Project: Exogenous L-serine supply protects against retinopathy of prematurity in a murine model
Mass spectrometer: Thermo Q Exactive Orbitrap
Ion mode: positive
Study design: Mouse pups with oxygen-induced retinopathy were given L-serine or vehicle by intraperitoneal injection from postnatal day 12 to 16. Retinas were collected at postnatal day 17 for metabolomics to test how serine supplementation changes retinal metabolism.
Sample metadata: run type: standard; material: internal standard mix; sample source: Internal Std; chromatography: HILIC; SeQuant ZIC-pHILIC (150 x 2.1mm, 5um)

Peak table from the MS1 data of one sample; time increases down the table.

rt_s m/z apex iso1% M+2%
650 433.3299 6.1e3 - -
651 372.1490 7.2e3 - -
651 127.1227 7.2e3 - -
653 264.9537 6.9e3 - -
653 184.0597 6.7e3 - -
653 115.5369 6.2e3 - -
653 225.1952 6.2e3 - -
654 156.9612 7.1e3 - -
654 88.4575 6.1e3 - -
655 664.1148 1.7e4 - -
655 154.0429 1.2e4 - -
655 174.1119 9.4e3 - -
655 112.0951 6.8e3 - -
655 151.0111 6.7e3 - -
655 196.8836 6.3e3 - -
657 145.0137 4.1e4 - -
657 147.0217 1.7e4 - -
657 146.9482 1.7e4 - -
657 332.5605 1.5e4 - -
657 99.0807 7.5e3 - -
657 236.9091 6.8e3 - -
657 154.0969 6.6e3 - -
657 151.0610 6.6e3 - -
657 257.9540 6.6e3 - -
657 83.0496 6.5e3 - -
657 126.0741 6.3e3 - -
657 128.0816 6.0e3 - -
658 205.9901 6.0e4 - -
658 157.1330 2.8e4 - -
658 194.0482 2.7e4 - -
658 249.9538 1.3e4 - -
658 212.8962 1.2e4 - -
658 105.1024 8.1e3 - -
658 171.0950 7.6e3 - -
658 148.0155 7.5e3 - -
658 139.0263 6.5e3 - -
659 123.0916 2.0e4 - -
659 231.0650 6.5e3 - -
661 105.9534 5.8e4 - -
661 122.0604 1.7e4 - -
661 160.0963 6.5e3 - -
662 144.9505 4.1e4 - -
663 274.1862 8.9e3 - -
665 162.9285 1.1e4 - -
665 202.9208 7.3e3 - -
665 113.0346 6.4e3 - -
665 143.0812 6.0e3 - -
666 83.0608 3.3e4 - -
666 751.5627 6.7e3 - -
666 212.1636 6.3e3 - -
666 224.0439 6.2e3 - -
666 378.1857 6.0e3 - -
668 257.1850 1.7e4 - -
668 263.0727 7.4e3 - -
669 200.0729 8.4e3 - -
669 141.0654 7.7e3 - -
670 116.0818 6.4e3 - -
670 150.0262 6.1e3 - -
672 144.9497 3.8e4 - -
672 220.0192 2.6e4 - -
672 195.0021 1.6e4 - -
672 192.0236 1.5e4 - -
672 173.0204 1.1e4 - -
672 235.9930 8.9e3 - -
672 200.0577 7.8e3 - -
673 176.0555 4.1e4 - -
673 102.0552 2.6e4 - -
673 135.0601 2.4e4 - -
673 232.0506 2.1e4 - -
673 214.0112 2.1e4 - -
673 233.0469 2.1e4 - -
673 88.0518 1.6e4 - -
673 156.0780 1.5e4 - -
673 255.0286 1.3e4 - -
673 253.0073 9.3e3 - -
673 225.0936 7.7e3 - -
673 216.9840 7.5e3 - -
673 82.0522 6.3e3 - -
675 303.1175 8.4e3 - -
675 140.0103 6.4e3 - -
675 139.1187 6.3e3 - -
676 154.1093 1.1e4 - -
676 122.0598 1.0e4 - -
677 105.9535 5.5e4 - -
677 178.0080 2.7e4 - -
677 198.9923 1.9e4 - -
677 229.0674 1.5e4 - -
677 218.0279 1.1e4 - -
677 199.9898 8.3e3 - -
677 151.0112 7.1e3 - -
677 148.0034 6.6e3 - -
677 111.0805 6.4e3 - -
677 193.9819 6.3e3 - -
679 144.9506 3.9e4 - -
679 145.0139 3.6e4 - -
679 126.0218 2.4e4 - -
679 205.0003 1.8e4 - -
679 120.1019 1.6e4 - -
679 217.0317 8.7e3 - -
679 169.9852 7.8e3 - -
679 240.0096 7.5e3 - -
679 74.0242 7.4e3 - -
679 113.0539 6.9e3 - -
680 98.0603 7.2e3 - -
682 198.1229 3.3e4 - -
682 174.1595 2.5e4 - -
683 145.0129 3.8e4 - -
683 154.0561 1.7e4 - -
683 204.0430 6.3e3 - -
686 263.0816 4.8e4 - -
686 227.1130 8.2e3 - -
686 358.0666 7.0e3 - -
686 187.1434 6.0e3 - -
687 212.0422 5.7e4 - -
687 132.0765 3.5e4 - -
687 290.0193 7.5e3 - -
687 192.0305 7.5e3 - -
687 100.0508 6.4e3 - -
688 137.0455 1.3e4 - -
688 216.0136 1.1e4 - -
688 234.0240 6.8e3 - -
688 115.0866 6.1e3 - -
690 105.9535 5.0e4 - -
690 161.0915 2.7e4 - -
690 297.0212 2.6e4 - -
690 129.0656 6.6e3 - -
690 116.0342 6.4e3 - -
691 77.0279 2.9e4 - -
691 88.0397 2.5e4 - -
691 121.0446 2.1e4 - -
691 161.0366 1.3e4 - -
691 124.0788 1.1e4 - -
691 138.0517 8.1e3 - -
691 331.0628 8.0e3 - -
691 245.1851 7.7e3 - -
691 74.0242 6.5e3 - -
693 106.0623 1.2e4 - -
693 147.1123 7.1e3 - -
693 301.0698 7.1e3 - -
693 329.0688 6.7e3 - -
693 230.1391 6.4e3 - -
693 144.1016 6.3e3 - -
694 203.0519 4.3e4 - -
694 147.0574 2.5e4 - -
694 254.9743 1.9e4 - -
694 77.0643 1.6e4 - -
694 252.1251 6.5e3 - -
695 247.1077 5.3e4 - -
695 125.0509 1.6e4 - -
697 105.9535 5.8e4 - -
697 185.0132 1.6e4 - -
697 279.0106 1.1e4 - -
697 200.0577 8.1e3 - -
697 242.1047 7.0e3 - -
697 113.0539 6.2e3 - -
698 162.0756 1.2e4 - -
698 125.1017 1.1e4 - -
698 348.0693 8.7e3 - -
698 203.0146 7.6e3 - -
698 199.0424 6.9e3 - -
698 96.0559 6.8e3 - -
700 428.0356 4.3e4 - -
700 450.0173 1.4e4 - -
700 203.1383 8.5e3 - -
700 385.1771 8.0e3 - -
700 184.1801 6.5e3 - -
701 183.0979 2.8e4 - -
701 123.1167 9.2e3 - -
701 144.0652 7.0e3 - -
701 73.0846 6.9e3 - -
701 154.0970 6.1e3 - -
701 139.0262 6.1e3 - -
702 114.0550 1.6e4 - -
702 106.1027 8.9e3 - -
702 124.1119 7.6e3 - -
702 151.0610 7.2e3 - -
702 128.0816 6.4e3 - -
702 359.0244 6.2e3 - -
704 145.0139 3.2e4 - -
704 89.1077 2.7e4 - -
704 447.3454 6.0e3 - -
705 120.0475 5.0e4 - -
705 285.0068 7.1e3 - -
707 138.0578 4.4e4 - -
707 159.1123 8.9e3 - -
707 160.9008 8.3e3 - -
707 178.9921 8.1e3 - -
707 275.9269 8.1e3 - -
707 294.9715 6.9e3 - -
707 116.0818 6.3e3 - -
707 83.0496 6.1e3 - -
708 162.1120 5.5e4 - -
708 116.0019 1.5e4 - -
708 96.9576 1.5e4 - -
708 154.1333 1.3e4 - -
708 253.9450 9.2e3 - -
708 134.1172 8.2e3 - -
708 187.1434 7.1e3 - -
708 202.9209 7.0e3 - -
709 144.9272 4.1e4 - -
